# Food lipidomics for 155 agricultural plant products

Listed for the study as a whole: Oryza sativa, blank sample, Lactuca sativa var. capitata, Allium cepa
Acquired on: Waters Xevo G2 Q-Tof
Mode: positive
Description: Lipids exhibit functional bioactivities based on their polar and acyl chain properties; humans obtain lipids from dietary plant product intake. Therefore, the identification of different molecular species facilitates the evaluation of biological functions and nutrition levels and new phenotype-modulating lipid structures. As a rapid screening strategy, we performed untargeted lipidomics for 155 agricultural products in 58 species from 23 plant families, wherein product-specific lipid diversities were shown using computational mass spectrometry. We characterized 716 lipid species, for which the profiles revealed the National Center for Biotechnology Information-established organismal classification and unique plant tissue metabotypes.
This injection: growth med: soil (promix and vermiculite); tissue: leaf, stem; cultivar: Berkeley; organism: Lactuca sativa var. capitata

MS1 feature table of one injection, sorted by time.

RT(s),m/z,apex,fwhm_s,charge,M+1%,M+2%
454,335.276,4.9e2,6,-,-,-
454,875.793,3.2e2,13,-,-,-
456,203.181,1.3e3,8,-,-,-
456,1181.751,1.1e3,7,-,-,-
456,147.933,8.6e2,11,-,-,-
456,149.024,8.5e2,17,-,-,-
456,765.639,6.2e2,10,-,-,-
456,269.226,5.8e2,11,-,-,-
456,643.436,4.9e2,12,-,-,-
456,1060.912,4.8e2,7,-,-,-
456,893.749,4.3e2,8,-,-,-
456,1544.209,3.2e2,10,-,-,-
457,445.382,1.2e3,9,1,37,-
457,409.384,6.6e2,9,-,-,-
457,413.319,4.2e2,6,-,-,-
457,598.440,4.1e2,12,-,-,-
457,695.458,3.4e2,6,-,-,-
457,569.438,3.3e2,5,-,-,-
457,177.164,1.4e3,11,-,-,-
457,188.957,1.2e3,12,-,-,-
457,891.050,1.2e3,7,-,-,-
457,782.582,9.6e2,13,-,-,-
457,655.636,7.1e2,10,-,-,-
457,149.934,7.1e2,12,-,-,-
457,536.329,5.9e2,9,-,-,-
457,908.535,4.5e2,16,-,-,-
457,793.716,4.0e2,9,-,-,-
457,338.340,3.3e2,12,-,-,-
457,1463.981,3.0e2,10,-,-,-
458,889.543,1.2e3,8,1,88,-
458,147.931,8.9e2,13,-,-,-
458,625.423,6.4e2,7,-,-,-
458,783.571,4.3e2,9,-,-,-
458,597.466,3.9e2,7,-,-,-
460,149.930,1.2e3,10,-,-,-
460,190.959,9.0e2,9,-,-,-
460,873.694,7.2e2,5,-,-,-
460,750.393,5.9e2,6,2,70,-
460,713.495,5.5e2,12,-,-,-
460,792.707,4.2e2,6,-,-,-
